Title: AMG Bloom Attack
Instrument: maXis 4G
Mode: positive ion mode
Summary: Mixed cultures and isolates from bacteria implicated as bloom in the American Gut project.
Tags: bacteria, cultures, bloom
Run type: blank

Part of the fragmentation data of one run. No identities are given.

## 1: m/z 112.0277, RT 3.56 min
84.0137   44%
88.0221   81%
88.9971   10%
89.0225   10%
90.0190   8%
92.9024   10%
93.0197   98%
95.0483   8%
96.9711   10%
97.0092   15%
97.0266   100%
98.0070   35%
99.0187   44%
100.0266   9%
100.9446   7%
101.0165   10%
102.0259   18%
103.0210   13%
106.0147   36%
106.0283   37%
109.0095   16%
112.0296   59%

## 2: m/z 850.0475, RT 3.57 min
172.8938   15%
196.9460   12%
201.0127   12%
228.9088   13%
244.8937   13%
248.9117   11%
256.8898   11%
267.0147   10%
374.0842   10%
399.1636   10%
411.9491   13%
451.9516   13%
523.9498   12%
573.1938   13%
635.9825   12%
646.3068   11%
674.6784   13%
807.8742   13%
807.9996   100%
809.0060   26%
809.9884   11%
850.0447   19%

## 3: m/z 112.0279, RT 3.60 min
79.0172   9%
80.0110   8%
88.0032   29%
88.0236   83%
90.0119   9%
91.0249   11%
91.9960   10%
93.0197   100%
97.0094   37%
97.0279   57%
97.0453   11%
98.0074   11%
99.0182   63%
102.0234   14%
103.0221   10%
106.0137   18%
106.0290   15%
107.0131   14%
107.8841   10%
108.0316   12%
109.0369   8%
112.0265   88%

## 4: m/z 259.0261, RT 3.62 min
95.0121   10%
111.0810   11%
130.9983   38%
149.0117   55%
151.0086   10%
167.0255   38%
167.1538   14%
178.0225   12%
178.9872   12%
184.9891   100%
185.0358   30%
186.9902   23%
192.1021   10%
193.9521   10%
196.0789   11%
203.0025   19%
215.0560   11%
223.0526   60%
237.0830   15%
241.0630   10%
241.1775   11%
241.2019   10%

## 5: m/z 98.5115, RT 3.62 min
87.0029   84%
88.0245   12%
96.0083   100%

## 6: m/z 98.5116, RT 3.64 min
87.0023   56%
88.0213   39%
96.0089   100%

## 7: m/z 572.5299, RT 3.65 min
81.9873   6%
100.9907   8%
151.0134   6%
167.0192   21%
167.1073   8%
176.9962   8%
247.9288   11%
255.0064   6%
321.9294   6%
353.9297   7%
357.0795   7%
371.0806   7%
485.9463   7%
497.5664   6%
507.4930   9%
526.5062   100%
527.0010   12%
527.1288   6%
535.5182   13%
536.5029   6%
546.9974   7%
547.5358   6%

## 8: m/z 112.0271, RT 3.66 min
84.0140   16%
85.0161   7%
88.0209   10%
88.9550   14%
93.0212   92%
97.0096   9%
97.0270   42%
97.0905   15%
98.0079   44%
99.0210   36%
100.0092   13%
103.1263   9%
103.9040   6%
106.0148   32%
106.0357   14%
107.0101   25%
112.0283   100%

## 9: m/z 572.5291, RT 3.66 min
131.0020   33%
149.0139   15%
155.9858   7%
164.9789   12%
167.0228   26%
250.9232   6%
269.0046   7%
285.9016   9%
321.9320   6%
325.6805   8%
362.0362   6%
422.0048   7%
442.8478   6%
466.4582   8%
507.5124   9%
526.5031   100%
527.0063   34%
527.5199   8%
535.2545   7%
535.5070   25%
565.9630   12%
566.0468   8%

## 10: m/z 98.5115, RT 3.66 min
87.0033   47%
88.0018   14%
88.0233   11%
90.9456   10%
96.0090   100%

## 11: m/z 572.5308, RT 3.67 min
124.0506   7%
127.0359   7%
131.0051   8%
149.0093   7%
151.0148   7%
167.0263   19%
209.9655   9%
243.9289   6%
253.0666   6%
274.9427   8%
347.9684   8%
350.0194   6%
352.9831   6%
400.4549   7%
507.4976   6%
518.4370   7%
526.5079   100%
527.0078   42%
527.5167   9%
529.6257   6%
547.5350   10%
565.9684   7%

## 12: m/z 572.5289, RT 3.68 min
131.0011   16%
146.0936   6%
159.9943   6%
167.0226   6%
229.9193   9%
240.9803   12%
245.9352   10%
246.9204   7%
247.9306   9%
265.0569   6%
315.9336   6%
388.1537   6%
453.0622   7%
473.0358   7%
526.5047   100%
527.0007   24%
527.5029   10%
528.5112   16%
531.6074   8%
535.4893   12%
547.0179   8%
548.0224   7%

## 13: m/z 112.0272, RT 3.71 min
75.0413   5%
79.0169   50%
82.9827   5%
84.0152   18%
88.0051   15%
88.0244   32%
90.9432   16%
93.0197   100%
97.0093   8%
97.0268   26%
98.0061   7%
99.0191   32%
101.1129   5%
102.0236   10%
106.0156   11%
106.0269   17%
107.0184   4%
112.0272   64%

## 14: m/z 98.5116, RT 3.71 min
77.9982   19%
86.0014   7%
87.0044   90%
88.0226   59%
89.9422   10%
90.9467   9%
96.0076   100%

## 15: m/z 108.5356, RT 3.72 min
80.0485   7%
86.0065   16%
87.0032   87%
90.9057   12%
95.0081   20%
96.0090   100%
99.0126   17%
104.0178   7%
104.8837   9%
105.0008   10%
105.0127   16%
105.0339   8%
105.0670   7%

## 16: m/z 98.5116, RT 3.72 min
87.0038   100%
95.0120   14%
95.9916   8%
96.0089   20%
97.0077   9%

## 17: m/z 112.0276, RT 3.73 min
75.0412   8%
79.0124   8%
84.0149   40%
86.0659   9%
87.9539   4%
88.0214   38%
90.0167   32%
90.9488   8%
93.0202   71%
97.0104   50%
97.0273   100%
98.0064   7%
99.0193   53%
99.9479   5%
100.0323   4%
105.0490   3%
106.0138   32%
107.0968   4%
108.0270   14%
110.0145   12%
112.0283   64%

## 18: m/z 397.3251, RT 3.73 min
153.0412   11%
167.0422   12%
170.0763   7%
181.0792   14%
201.0450   8%
222.9744   12%
225.1268   8%
239.0839   8%
244.9858   9%
296.9984   10%
321.3317   12%
326.9786   8%
339.3158   8%
341.1163   8%
379.3143   100%
380.3179   17%
380.4165   9%
381.0673   11%
381.3290   9%
382.3193   10%
395.2234   26%
397.3232   95%

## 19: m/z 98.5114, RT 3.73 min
78.0002   10%
87.0024   80%
88.0210   12%
94.1098   10%
96.0090   100%

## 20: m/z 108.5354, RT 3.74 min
79.0200   15%
86.0056   54%
87.0043   84%
87.0975   14%
93.0342   7%
95.0137   28%
96.0089   100%
97.0309   12%
98.0142   17%
105.0134   27%
106.0332   9%

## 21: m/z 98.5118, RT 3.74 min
87.0037   100%
88.0213   47%
96.0078   97%
96.0916   5%

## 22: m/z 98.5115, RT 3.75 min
77.9960   10%
79.0200   11%
87.0050   48%
88.0040   13%
88.0222   43%
96.0083   100%

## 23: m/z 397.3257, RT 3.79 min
103.0037   6%
121.0329   7%
127.0266   6%
153.0479   29%
154.0602   10%
167.0217   6%
167.0639   11%
168.0675   6%
169.0474   6%
181.9784   5%
242.9527   6%
250.9920   6%
323.0925   6%
332.0602   9%
348.9548   6%
349.0078   7%
379.3119   100%
380.3157   52%
380.4113   6%
381.3166   11%
394.4142   7%
397.3247   77%

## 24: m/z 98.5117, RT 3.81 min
87.0037   54%
88.0234   10%
96.0085   100%

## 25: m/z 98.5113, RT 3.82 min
79.0155   14%
87.0041   100%
88.0216   14%
96.0098   94%

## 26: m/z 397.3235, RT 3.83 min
115.9967   9%
137.1111   6%
141.1243   6%
153.0483   25%
161.0610   9%
167.0613   13%
169.0178   8%
188.0838   6%
193.0067   10%
234.9799   8%
247.0039   8%
268.8310   6%
280.2752   6%
294.9602   6%
314.9497   6%
314.9778   6%
323.2269   6%
323.9870   9%
347.0223   8%
379.3139   100%
380.3111   29%
381.3159   22%

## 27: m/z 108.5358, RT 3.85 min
77.9988   19%
86.0045   16%
87.0042   100%
90.9469   15%
95.0099   35%
96.0083   61%
105.0134   27%

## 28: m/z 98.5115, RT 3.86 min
87.0036   60%
88.0205   25%
90.0066   10%
94.0107   13%
96.0089   100%

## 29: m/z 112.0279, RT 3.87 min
76.0374   3%
79.0187   12%
83.0541   10%
84.0164   10%
88.0018   8%
88.0223   82%
89.0249   6%
90.0081   9%
90.0766   6%
90.9482   8%
93.0202   100%
95.0505   7%
97.0110   33%
97.0259   88%
98.0095   26%
99.0202   46%
100.9901   9%
106.0158   17%
107.0127   10%
109.0151   10%
110.0177   18%
112.0276   70%

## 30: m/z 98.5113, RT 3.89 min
76.9995   7%
86.0051   5%
87.0028   77%
88.0227   62%
96.0086   100%
97.0075   8%

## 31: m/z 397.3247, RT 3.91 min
110.0238   4%
116.0007   4%
116.0429   3%
117.0682   4%
149.0589   4%
153.0441   11%
154.0556   9%
167.0628   7%
169.0370   4%
222.1204   4%
237.1447   4%
238.9910   4%
239.1393   4%
302.9292   4%
315.0580   4%
346.9825   4%
364.8652   4%
377.0224   4%
379.3180   100%
380.3199   20%
381.3253   5%
397.3255   42%

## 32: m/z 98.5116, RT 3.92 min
79.0532   8%
87.0039   85%
88.0198   22%
90.9465   7%
94.9938   10%
95.9842   11%
96.0089   100%

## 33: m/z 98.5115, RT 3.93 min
87.0031   41%
88.0279   13%
96.0084   100%

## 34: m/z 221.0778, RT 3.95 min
84.9612   7%
109.0649   8%
120.9972   7%
135.0428   4%
149.0156   23%
150.9445   4%
167.0069   6%
170.0255   6%
176.0590   4%
184.0605   7%
190.7960   8%
193.0708   7%
200.0329   15%
203.1097   5%
206.0095   9%
221.0801   100%

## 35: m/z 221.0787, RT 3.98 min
134.9853   6%
136.0296   6%
139.0174   6%
146.9910   5%
149.0108   9%
161.9576   8%
162.1086   8%
163.0430   6%
166.0495   7%
167.0247   16%
168.9874   5%
170.0302   6%
171.0174   10%
188.1333   8%
198.9675   4%
203.9272   4%
204.1251   5%
212.0289   8%
215.0146   5%
216.7551   4%
219.0776   8%
221.0775   100%

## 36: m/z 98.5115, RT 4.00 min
86.0062   8%
87.0044   83%
88.0225   8%
96.0102   100%
96.0880   4%
97.0030   8%

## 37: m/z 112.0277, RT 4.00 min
79.0177   13%
80.0126   8%
82.9812   9%
84.0147   10%
88.0037   7%
88.0237   66%
89.0039   10%
90.0123   8%
91.0152   9%
93.0200   100%
95.0157   8%
97.0082   14%
97.0280   50%
98.0261   7%
99.0188   45%
100.0313   11%
102.0050   8%
102.0214   11%
106.0151   23%
107.0101   8%
108.0233   12%
112.0285   74%

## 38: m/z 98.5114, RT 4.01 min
79.0173   12%
86.0069   15%
87.0041   17%
88.0496   11%
95.9664   4%
96.0085   100%
96.0656   7%

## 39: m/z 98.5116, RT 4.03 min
87.0033   82%
87.0461   4%
88.0230   12%
95.0090   8%
96.0091   100%

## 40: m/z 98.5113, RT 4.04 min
87.0040   57%
88.0219   17%
88.0520   11%
90.9473   4%
95.0086   6%
96.0084   100%
96.1105   14%

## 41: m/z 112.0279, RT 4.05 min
79.0177   21%
88.0029   13%
88.0234   95%
88.9490   8%
89.0010   9%
89.0212   8%
90.0176   9%
93.0192   100%
97.0095   11%
99.0205   81%
100.9366   7%
103.0225   10%
106.0143   31%
107.0108   26%
108.0137   13%
109.0248   9%
112.0286   94%

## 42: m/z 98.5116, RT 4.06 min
87.0042   56%
87.1100   9%
95.0105   10%
96.0087   100%
97.0103   13%

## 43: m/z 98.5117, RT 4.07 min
77.9968   9%
79.0121   11%
86.0044   8%
87.0040   64%
88.0234   8%
90.9500   12%
96.0094   100%
96.0941   3%
96.1106   6%

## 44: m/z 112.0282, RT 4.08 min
75.0116   7%
79.9729   3%
81.0113   6%
84.0148   8%
88.0237   39%
89.0031   10%
93.0196   100%
93.0962   5%
93.1188   5%
97.0080   11%
97.0279   62%
98.0064   22%
98.0275   7%
99.0164   9%
100.9913   7%
102.0267   13%
106.0151   10%
106.0316   13%
107.0134   5%
108.0239   6%
110.0176   6%
112.0270   50%

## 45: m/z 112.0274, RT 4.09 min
82.9777   9%
83.0680   9%
84.0155   16%
87.0024   8%
88.0215   73%
88.0463   4%
92.9875   9%
93.0179   77%
94.1247   8%
97.0093   15%
97.0276   100%
98.0084   28%
99.0193   84%
100.0371   10%
102.0234   15%
106.0157   16%
106.0972   7%
107.0121   17%
109.0365   8%
112.0269   68%

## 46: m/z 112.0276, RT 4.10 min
84.0164   19%
88.0011   8%
88.0219   21%
88.9960   4%
90.0138   10%
90.9480   5%
92.9019   5%
93.0192   73%
97.0072   21%
97.0280   59%
98.0036   9%
99.0197   51%
100.0080   9%
102.9653   9%
106.0160   7%
107.0146   11%
108.0230   13%
110.0134   19%
112.0275   100%

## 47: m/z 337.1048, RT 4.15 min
85.1006   5%
95.0817   5%
99.0786   4%
133.0800   5%
151.9895   6%
168.0267   5%
210.0717   6%
212.1998   4%
218.1115   6%
230.0244   4%
234.9789   4%
262.9991   5%
277.0764   4%
278.9012   4%
279.1382   5%
282.2847   6%
301.0866   4%
302.9771   5%
308.3378   5%
319.0038   5%
322.2141   6%
337.1039   100%

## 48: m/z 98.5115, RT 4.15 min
77.9962   10%
86.0063   11%
87.0043   54%
88.0235   6%
90.9354   5%
96.0087   100%
97.0102   10%

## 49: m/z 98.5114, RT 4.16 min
87.0040   73%
88.0231   16%
90.9480   5%
96.0093   100%
97.0107   9%

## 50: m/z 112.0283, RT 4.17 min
79.0171   23%
84.0171   28%
84.9459   8%
87.9037   10%
88.0217   28%
88.0708   7%
88.9506   17%
90.0057   10%
93.0195   100%
93.1271   5%
94.0230   27%
97.0089   39%
97.0281   28%
98.0286   10%
99.0199   66%
100.0109   10%
102.0236   13%
103.0260   8%
106.0148   31%
107.0136   11%
109.0295   11%
112.0276   88%

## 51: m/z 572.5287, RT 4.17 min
131.0023   10%
167.0269   22%
195.0012   17%
227.1268   11%
258.9861   13%
266.9857   12%
295.9397   13%
351.0231   14%
411.1709   14%
455.8643   12%
458.0909   13%
507.4877   23%
507.9602   11%
526.5017   100%
526.9741   13%
527.0114   45%
527.5027   21%
535.5237   14%
536.5303   13%
537.9952   11%
538.4625   11%
546.9996   11%

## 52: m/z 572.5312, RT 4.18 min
126.0517   6%
158.9852   6%
164.9588   8%
187.9466   8%
197.0240   8%
226.9382   6%
249.1060   12%
255.0032   6%
274.9716   8%
347.0093   7%
380.0749   7%
436.8448   7%
440.1518   11%
460.2542   8%
526.5027   100%
527.0084   20%
527.5103   6%
528.5079   8%
535.5665   6%
549.4713   7%
552.0607   11%
566.9547   7%

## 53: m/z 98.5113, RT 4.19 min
78.0852   4%
79.0130   5%
87.0046   100%
88.0231   19%
88.9033   5%
90.9477   8%
95.0107   9%
96.0111   37%
97.0101   16%

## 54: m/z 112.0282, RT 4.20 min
79.0168   20%
84.0150   18%
88.0224   69%
89.0019   10%
93.0197   100%
97.0268   29%
98.0101   6%
99.0181   28%
99.0672   2%
102.0260   12%
106.0148   21%
106.0302   11%
106.9558   4%
107.0109   7%
108.0094   12%
110.0179   5%
112.0280   77%

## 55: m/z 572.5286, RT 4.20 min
131.0018   12%
136.0358   8%
149.0079   12%
152.9879   8%
175.1132   7%
178.9456   8%
181.0735   8%
185.9464   9%
187.9924   7%
284.9208   7%
307.0018   6%
332.0917   10%
395.2342   6%
413.6850   6%
442.7012   6%
451.9349   8%
507.5047   13%
526.5038   100%
526.6830   8%
527.0004   29%
535.5063   19%
536.0183   7%

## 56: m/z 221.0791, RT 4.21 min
86.0957   9%
91.0466   9%
108.0692   10%
120.0835   9%
149.0119   8%
155.9288   10%
157.0076   10%
167.0164   25%
167.0783   12%
170.9988   9%
180.9999   8%
181.0707   11%
186.0261   14%
188.0345   10%
191.0008   10%
196.9744   9%
197.1335   10%
200.1058   9%
207.0332   19%
207.0686   9%
209.0080   15%
221.0787   100%

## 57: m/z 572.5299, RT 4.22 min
80.9487   11%
130.9999   29%
149.0080   11%
167.0255   16%
182.8557   12%
236.8981   11%
247.9542   12%
257.0268   11%
273.0085   11%
294.9770   11%
296.3453   13%
299.0775   11%
302.0332   10%
316.8090   16%
318.9121   12%
357.9362   12%
368.1093   12%
399.0007   17%
526.5077   100%
527.0104   35%
536.9941   12%
569.5408   12%

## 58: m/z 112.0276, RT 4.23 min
79.0168   7%
80.0112   8%
82.9762   5%
84.0147   26%
88.0024   12%
88.0228   100%
88.1123   11%
89.0015   4%
92.9463   4%
92.9985   6%
93.0197   58%
93.0419   4%
93.8974   5%
94.0205   7%
97.0088   25%
97.0274   49%
98.0060   11%
99.0199   12%
102.0225   7%
106.0147   27%
107.0119   11%
112.0267   70%

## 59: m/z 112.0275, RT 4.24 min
83.0560   7%
84.0132   8%
84.0890   3%
88.0234   100%
89.0006   6%
93.0197   47%
97.0088   35%
97.0284   33%
98.0076   10%
99.0245   6%
100.0337   7%
100.9429   9%
102.9569   5%
106.0141   21%
106.0352   19%
106.0934   3%
107.0119   26%
112.0271   68%

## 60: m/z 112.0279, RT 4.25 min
75.0367   11%
79.0154   14%
80.0147   11%
84.0147   14%
88.0039   23%
88.0231   62%
89.0007   13%
89.0255   15%
93.0194   100%
93.0860   8%
97.0094   47%
97.0279   71%
99.0072   25%
99.0218   61%
100.0330   22%
101.0102   16%
102.0121   14%
102.0255   31%
106.0108   15%
107.0133   20%
109.0411   8%
112.0264   80%

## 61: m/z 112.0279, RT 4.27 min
79.0174   12%
84.0141   39%
88.0228   100%
90.0156   13%
93.0198   82%
97.0059   26%
97.0282   47%
97.0959   13%
98.0071   11%
99.0182   46%
99.9429   6%
100.9915   9%
102.0256   12%
106.0037   13%
106.0152   16%
107.0082   12%
109.0191   26%
112.0278   61%

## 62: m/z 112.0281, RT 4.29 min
82.9790   7%
84.0143   26%
88.0046   11%
88.0217   59%
88.9504   8%
93.0197   65%
97.0102   66%
97.0259   56%
98.0059   32%
99.0043   20%
99.0204   65%
100.0088   9%
102.0276   14%
106.0112   23%
106.9643   13%
107.0138   20%
110.0155   11%
112.0285   100%

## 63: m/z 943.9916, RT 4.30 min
83.0265   15%
238.9196   9%
248.0167   9%
288.3057   12%
295.0177   10%
330.8453   10%
380.8665   10%
399.2205   13%
412.9007   12%
457.7813   11%
465.1257   13%
475.1352   19%
476.5066   13%
566.9921   9%
567.2316   11%
622.5123   12%
626.7025   11%
647.8266   11%
653.9360   11%
698.9224   12%
822.4166   11%
943.9945   100%
